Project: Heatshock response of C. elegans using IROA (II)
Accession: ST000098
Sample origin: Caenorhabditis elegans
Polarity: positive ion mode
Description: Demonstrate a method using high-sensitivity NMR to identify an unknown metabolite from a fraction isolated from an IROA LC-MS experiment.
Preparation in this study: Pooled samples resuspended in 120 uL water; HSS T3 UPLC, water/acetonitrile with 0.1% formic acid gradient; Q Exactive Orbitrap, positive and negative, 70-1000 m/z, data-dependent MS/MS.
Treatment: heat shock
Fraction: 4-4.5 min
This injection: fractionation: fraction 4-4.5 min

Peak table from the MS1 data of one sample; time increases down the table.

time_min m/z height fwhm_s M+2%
4.32 128.1434 6.0e5 5 -
4.32 120.1034 5.2e5 3 -
4.33 223.1078 1.8e6 3 -
4.33 167.1202 1.5e6 4 -
4.33 162.1034 4.0e6 5 -
4.33 164.1102 2.0e6 5 -
4.33 232.1380 2.0e6 3 -
4.33 116.0707 1.8e6 7 14
4.33 225.1146 1.7e6 3 -
4.33 234.1447 1.3e6 3 -
4.33 224.1112 1.3e6 3 -
4.33 244.0493 1.2e6 2 -
4.33 233.1414 1.1e6 3 -
4.33 231.1347 8.6e5 3 -
4.33 115.0946 7.9e5 5 -
4.33 145.0876 7.1e5 5 -
4.33 226.1179 7.1e5 3 -
4.33 301.1797 6.6e5 3 -
4.33 300.1763 6.2e5 3 -
4.33 121.0874 6.1e5 6 -
4.33 171.0873 6.0e5 1 -
4.33 131.5469 5.3e5 2 -
4.34 182.0700 5.3e6 4 -
4.34 166.1168 4.0e6 5 -
4.34 114.0825 2.2e6 5 -
4.34 168.1235 2.2e6 5 -
4.34 187.0868 1.8e6 3 -
4.34 101.0598 1.6e6 4 -
4.34 113.0791 1.3e6 5 -
4.34 183.0821 1.3e6 5 -
4.34 70.0653 1.1e6 5 -
4.34 118.0961 8.6e5 5 -
4.34 184.0855 7.4e5 3 -
4.34 294.1559 7.2e5 3 -
4.34 141.0741 7.2e5 4 -
4.34 212.1692 6.6e5 3 -
4.34 74.0786 5.5e5 4 -
4.34 296.0742 4.8e5 2 -
4.34 181.0665 3.8e6 4 -
4.34 185.0800 3.7e6 4 -
4.34 112.0758 3.0e6 5 -
4.34 183.0734 1.8e6 5 -
4.34 209.1592 1.7e6 3 -
4.34 186.0834 1.5e6 4 -
4.34 184.0767 1.5e6 4 -
4.34 204.1424 1.4e6 4 -
4.34 142.0774 9.7e5 5 -
4.34 185.0887 9.3e5 5 -
4.34 206.1492 9.1e5 3 -
4.34 208.1558 8.6e5 3 -
4.34 172.1333 6.5e5 3 -
4.34 184.1742 5.2e5 2 -
4.34 170.0812 4.9e5 3 -
4.35 179.1397 4.9e6 3 -
4.35 203.1392 2.9e6 3 -
4.35 116.0893 1.4e6 5 -
4.35 177.1330 1.2e6 3 -
4.35 205.1457 9.8e5 4 -
4.35 146.1176 8.2e5 5 -
4.35 197.1502 5.2e5 3 -
4.35 207.1525 4.9e5 4 -
4.35 171.1129 4.5e6 3 -
4.35 178.1364 2.7e6 3 -
4.35 172.1162 2.0e6 2 -
4.35 140.0707 1.4e6 3 -
4.35 173.0919 9.5e5 3 -
4.35 189.1235 9.3e5 3 -
4.35 193.0949 9.1e5 3 -
4.35 129.1023 8.2e5 3 -
4.35 210.1626 7.3e5 4 -
4.35 135.1225 7.2e5 2 -
4.35 173.1198 6.8e5 3 -
4.35 153.1412 6.1e5 2 -
4.35 233.1496 5.5e5 2 -
4.35 87.0442 5.2e5 3 -
4.35 286.1109 5.0e5 3 -
4.36 313.1751 2.4e6 3 -
4.36 211.1659 8.6e5 3 -
4.36 176.0741 6.7e5 3 -
4.36 405.2960 6.3e5 3 -
4.36 406.2995 6.1e5 4 -
4.36 420.3463 5.5e5 3 -
4.36 418.3398 5.0e5 3 -
4.37 265.1263 1.2e6 3 -
4.37 252.1442 9.2e5 3 -
4.37 144.0751 9.0e5 4 -
4.37 264.1231 7.8e5 3 -
4.37 409.3093 5.8e5 3 -
4.37 419.3428 5.7e5 4 -
4.37 109.0681 5.5e5 2 -
4.37 105.0547 5.1e5 3 -
4.37 217.1473 5.0e5 3 -
4.37 266.1297 1.7e6 3 -
4.37 258.1030 1.5e6 3 -
4.37 142.0864 9.4e5 3 -
4.37 182.0788 7.8e5 3 -
4.37 159.1016 5.9e5 6 -
4.37 210.1239 5.5e5 3 -
4.37 160.0968 5.4e5 3 -
4.37 173.0812 5.2e5 3 -
4.38 257.0995 3.5e6 3 -
4.38 138.0551 2.3e6 5 -
4.38 145.0785 2.3e6 4 -
4.38 380.0742 2.2e6 3 -
4.38 141.0911 1.4e6 5 -
4.38 381.0775 1.4e6 3 -
4.38 267.1331 1.3e6 3 -
4.38 393.1178 1.3e6 3 -
4.38 391.1110 8.6e5 3 -
4.38 139.0584 7.9e5 4 -
4.38 177.1122 5.9e5 5 -
4.38 392.1144 1.4e6 3 -
4.38 210.0762 7.7e5 3 -
4.38 185.1285 7.3e5 3 -
4.38 402.0562 4.9e5 3 -
4.39 187.1442 1.6e6 3 -
4.39 229.1548 5.8e5 4 -
4.39 227.0891 5.3e5 3 -
4.39 329.1360 5.2e5 3 -
4.40 240.1812 4.0e6 3 -
4.40 81.5206 3.0e6 5 -
4.40 144.0308 2.8e6 3 -
4.40 147.0408 2.4e6 2 -
4.40 238.1746 2.2e6 3 -
4.40 237.1713 8.3e5 3 -
4.40 236.1680 7.1e5 3 -
4.40 179.0915 5.4e5 3 -
4.40 151.0965 5.3e5 154 -
4.40 110.5218 5.0e5 17 -
4.40 239.1779 4.5e6 3 -
4.40 323.0738 1.1e6 3 -
4.40 146.0375 7.6e5 3 -
4.40 324.0771 6.9e5 3 -
4.40 139.0391 5.9e5 3 -
4.40 196.1181 5.7e5 3 -
4.40 336.1174 5.7e5 3 -
4.41 136.1122 7.2e5 7 -
4.42 261.1445 8.6e5 3 -
4.42 267.1647 6.3e5 3 -
4.42 266.1612 5.4e5 3 -
4.42 89.5067 8.1e5 32 -
4.43 243.1833 1.9e6 3 -
4.43 230.1391 5.0e5 3 -
4.44 222.1125 1.0e6 3 -
4.44 231.1423 8.8e5 2 -
4.44 182.1388 1.3e6 3 -
4.45 218.1255 4.9e6 2 -
4.45 165.1123 3.7e6 3 -
4.45 217.1222 3.3e6 3 -
4.45 81.5205 3.3e6 2 -
4.45 284.2068 3.2e6 2 -
4.45 211.1019 2.7e6 2 -
4.45 220.9346 1.1e6 4 -
4.45 210.1701 1.1e6 3 -
4.45 216.1188 1.0e6 3 -
4.45 162.1174 1.0e6 2 -
4.45 145.0353 1.0e6 84 -
4.45 111.0203 9.0e5 100 -
4.45 232.0806 8.7e5 3 -
4.45 161.1111 7.2e5 3 -
4.45 160.1049 6.5e5 2 -
4.45 240.1073 6.3e5 3 -
4.45 202.1103 6.1e5 2 -
4.45 201.1037 5.8e5 2 -
4.45 247.1288 5.6e5 3 -
4.45 249.0465 5.6e5 3 -
4.45 216.0867 4.8e5 4 -
4.45 157.0859 4.6e6 2 -
4.45 197.0785 4.1e6 3 -
4.45 261.1309 2.9e6 3 -
4.45 139.0754 2.4e6 3 -
4.45 158.0923 7.4e5 2 -
4.45 147.0309 7.2e5 101 -
4.45 159.0986 6.4e5 3 -
4.45 220.1543 5.1e5 2 -
4.46 136.0619 4.9e5 23 -
4.48 178.0168 1.4e6 3 -
4.48 216.0365 8.7e5 3 -
4.48 307.0521 4.8e5 2 -
4.48 177.0134 5.3e6 2 -
4.48 181.0268 2.1e6 2 -
4.48 212.0230 2.1e6 3 -
4.48 180.0235 1.2e6 2 -
4.48 115.0754 1.2e6 3 -
4.48 258.0285 9.3e5 3 -
4.48 253.0495 9.3e5 3 -
4.48 217.0020 7.0e5 3 -
4.48 147.5417 6.7e5 2 -
4.48 213.0264 5.7e5 3 -
4.48 127.0285 5.6e5 2 -
4.48 303.0387 5.4e5 2 -
4.49 115.0390 3.9e6 3 -
4.49 119.0525 1.6e6 3 -
4.49 118.0491 9.0e5 3 -
4.49 116.0424 9.0e5 3 -
4.49 298.0968 7.3e5 3 -
4.49 117.0457 5.0e5 3 -
4.49 280.0104 4.8e5 3 -
4.49 113.0967 4.7e5 4 -
4.50 122.0965 1.0e6 4 -
4.50 270.1547 8.7e5 3 -
4.50 130.1233 8.4e5 3 -
4.50 253.1282 6.4e5 3 -
4.50 238.9839 6.3e5 3 -
4.50 140.1434 1.3e6 5 -
4.50 275.1100 5.4e5 3 -
4.52 227.1754 1.3e6 6 -
4.52 215.0752 5.3e5 2 -
4.52 145.0860 3.1e6 3 -
4.52 127.0754 8.3e5 7 -
4.52 180.0657 6.0e5 2 -
4.52 214.0690 5.0e5 2 -
4.53 118.0910 8.6e5 3 -
4.53 179.0593 5.4e5 2 -
4.53 116.0786 8.1e5 2 -
4.53 117.0849 7.9e5 3 -
4.53 86.0708 7.1e5 2 -
4.53 178.0531 6.5e5 3 -
4.53 212.0561 5.2e5 3 -
4.54 176.0406 2.3e6 2 -
4.54 140.0682 1.9e6 6 -
4.54 115.0754 1.9e6 4 -
4.54 177.0468 9.3e5 2 -
4.54 142.1591 7.5e5 3 -
4.54 249.1574 5.3e5 3 -
4.54 126.5421 5.2e5 3 -
4.54 175.0343 4.4e6 2 -
4.54 210.0438 2.9e6 3 -
4.54 211.0503 1.4e6 3 -
4.54 115.0724 1.2e6 3 -
4.54 126.0389 1.0e6 3 -
4.54 251.0703 8.4e5 3 -
4.54 300.0866 5.6e5 2 -
4.54 299.0802 5.3e5 2 -
4.55 113.0598 5.2e6 3 3
4.55 114.0661 2.6e6 3 -
4.55 85.0648 1.9e6 3 -
4.55 131.0704 9.2e5 3 -
4.55 237.0046 9.1e5 3 -
4.55 226.0163 7.2e5 2 -
4.55 191.0291 5.3e5 3 -
4.56 146.5521 9.7e5 3 -
4.56 226.0387 5.5e5 3 -
4.57 222.1489 4.6e6 3 -
4.58 184.1697 1.8e6 16 -
4.58 267.1813 7.3e5 3 -
4.59 133.0761 5.7e6 6 -
4.59 195.0362 4.9e6 9 -
4.59 81.5205 3.3e6 25 -
4.59 189.0135 1.7e6 3 -
4.59 224.0230 1.4e6 3 -
4.59 265.0496 1.2e6 2 -
4.59 171.9930 7.5e5 80 -
4.59 203.1392 5.0e5 3 -
4.60 180.1594 3.6e6 5 -
4.60 117.0911 2.9e6 6 -
4.60 102.5355 1.8e6 155 -
4.60 130.0864 1.6e6 6 -
4.60 73.0649 1.3e6 6 -
4.60 127.0391 5.8e5 3 -
4.61 136.1050 4.8e6 5 -
4.61 89.0597 3.1e6 6 -
4.61 139.0179 1.5e6 184 -
4.62 154.9903 1.4e6 112 -
4.62 213.0733 9.9e5 2 -
4.62 155.0703 7.3e5 3 -
4.62 380.0741 5.3e5 3 -
4.62 173.0303 4.8e5 94 -
4.63 143.1067 2.5e6 3 -
4.63 183.0990 1.6e6 3 -
4.63 125.0961 6.5e5 4 -
4.64 205.0972 2.5e6 3 -
4.64 216.1341 1.2e6 3 -
4.64 188.0707 8.2e5 3 -
4.64 206.1005 8.2e5 3 -
4.64 215.1310 6.4e5 3 -
4.65 178.1339 3.0e6 3 -
4.66 305.1570 2.4e6 3 -
4.66 328.2329 1.7e6 3 -
4.66 97.9914 6.1e5 134 -
4.67 283.1751 3.9e6 3 -
4.67 232.1544 1.2e6 3 -
4.67 204.1233 8.3e5 4 -
4.67 187.0966 5.2e5 4 -
4.69 195.1493 1.4e6 3 -
4.69 209.1286 6.9e5 2 -
4.70 275.0485 8.1e5 4 -
4.72 143.9969 2.0e6 84 -
4.72 141.9586 1.3e6 116 -
4.72 203.2231 6.9e5 77 -
4.72 231.1703 6.9e5 3 -
4.73 187.1441 4.9e5 3 -
4.73 110.5218 4.7e5 3 -
4.74 314.1809 1.7e6 3 -
4.74 84.9596 6.4e5 138 -
4.74 240.1441 5.3e5 3 -
4.74 154.0868 4.8e5 3 -
4.75 146.0601 1.1e6 3 -
4.75 155.0903 8.3e5 3 -
4.75 104.0303 5.5e5 116 -
4.75 110.0201 5.4e6 143 -
4.75 158.9614 1.0e6 62 -
4.76 152.9471 1.8e6 138 -
4.79 99.0805 2.3e6 103 -
4.79 199.9877 1.2e6 88 -
4.79 110.5218 4.9e5 5 -
4.80 257.1859 6.3e5 3 -
4.80 249.1573 3.6e6 5 2
4.80 141.0910 9.4e5 4 -
4.80 225.1096 9.3e5 10 -
4.80 204.1595 6.9e5 2 -
4.80 167.1066 5.3e5 23 -
4.81 272.2331 4.5e6 4 -
4.81 184.9857 8.0e5 151 -
4.81 285.2285 5.3e5 5 -
4.82 187.0965 5.4e5 3 -
4.82 169.0859 6.5e5 45 -
4.83 114.0874 6.6e5 3 -
4.83 158.0965 1.7e6 4 -
4.86 103.0754 6.8e5 3 -
4.86 152.1282 1.0e6 3 -
4.86 127.0754 6.9e5 4 -
4.87 236.1645 1.4e6 3 -
4.87 349.1833 2.1e6 3 -
4.87 372.2592 1.3e6 3 -
4.88 327.2012 1.8e6 3 -
4.91 110.5218 4.9e5 11 -
4.94 255.9441 9.6e5 116 -
4.94 156.1020 9.4e5 3 -
4.94 546.3489 5.2e5 3 -
4.94 219.1703 5.0e5 2 -
4.95 123.0488 1.2e6 225 -
4.96 358.2071 1.6e6 3 -
4.96 189.1321 5.0e5 4 -
4.97 99.0554 4.8e5 111 -
4.97 179.1278 6.9e5 3 -
4.98 198.1853 1.9e6 9 -
5.01 154.1227 5.2e5 3 -
5.02 216.1383 8.4e5 3 -
5.02 248.1129 7.5e5 3 -
5.02 257.1432 5.2e5 3 -
5.02 195.0878 6.7e5 4 -
5.02 191.0291 5.7e5 3 -
5.05 148.1121 6.2e5 4 -
5.06 157.0861 1.0e6 3 -
5.07 81.5205 2.8e6 13 -
5.07 135.1016 1.5e6 96 -
5.07 89.5067 7.6e5 56 -
5.07 371.2275 7.2e5 2 -
5.08 393.2095 1.9e6 3 -
5.08 183.1017 1.2e6 4 -
5.08 416.2855 8.5e5 3 -
5.08 151.0353 2.2e6 241 -
5.08 246.1700 1.4e6 3 14
5.08 218.1387 8.1e5 3 -
5.08 590.3749 5.1e5 3 -
5.11 184.1697 6.7e5 9 -
5.12 72.0809 7.6e5 89 -
5.13 81.5205 2.7e6 9 -
5.13 93.0369 1.1e6 16 -
5.13 150.1278 4.8e5 9 -
5.15 402.2335 1.2e6 3 -
5.17 115.0754 4.9e5 12 -
5.18 194.1752 4.8e6 3 -
5.19 117.0910 5.7e6 3 -
5.19 166.1439 5.6e6 4 -
5.19 73.0649 5.1e6 5 -
5.19 240.0543 8.3e5 3 -
5.20 205.0448 7.3e5 3 -
5.21 362.2414 5.6e5 3 -
5.22 131.1067 4.8e6 5 -
5.22 340.2595 4.2e6 3 -
5.22 196.1544 1.8e6 4 -
5.22 179.1278 1.3e6 4 -
5.22 385.3174 9.8e5 3 -
5.22 326.2173 9.3e5 4 -
5.24 193.1435 3.5e6 5 -
5.24 215.1254 2.7e6 5 -
5.24 210.1700 8.4e5 4 -
5.24 313.9946 5.3e5 3 -
5.24 210.9977 2.3e6 3 -
5.24 238.2012 1.8e6 5 -
5.24 287.0338 1.6e6 3 -
5.24 437.2358 1.5e6 3 -
5.24 246.0074 1.3e6 3 -
5.24 460.3117 6.1e5 3 -
5.24 272.9681 5.7e5 3 -
5.25 149.0234 1.4e6 3 -
5.29 194.1752 1.2e6 3 -
5.32 111.0805 1.1e6 3 -
5.32 209.1146 7.5e5 3 -
5.32 348.2304 1.4e6 3 -
5.33 224.1856 3.3e6 26 -
5.33 208.1624 1.2e6 27 -
5.33 446.2598 9.3e5 3 -
5.35 182.1541 1.8e6 5 -
5.36 252.2169 2.6e6 28 -
5.38 203.1392 6.1e5 3 -
5.38 227.1502 5.8e5 3 -
5.39 164.1435 2.2e6 4 -
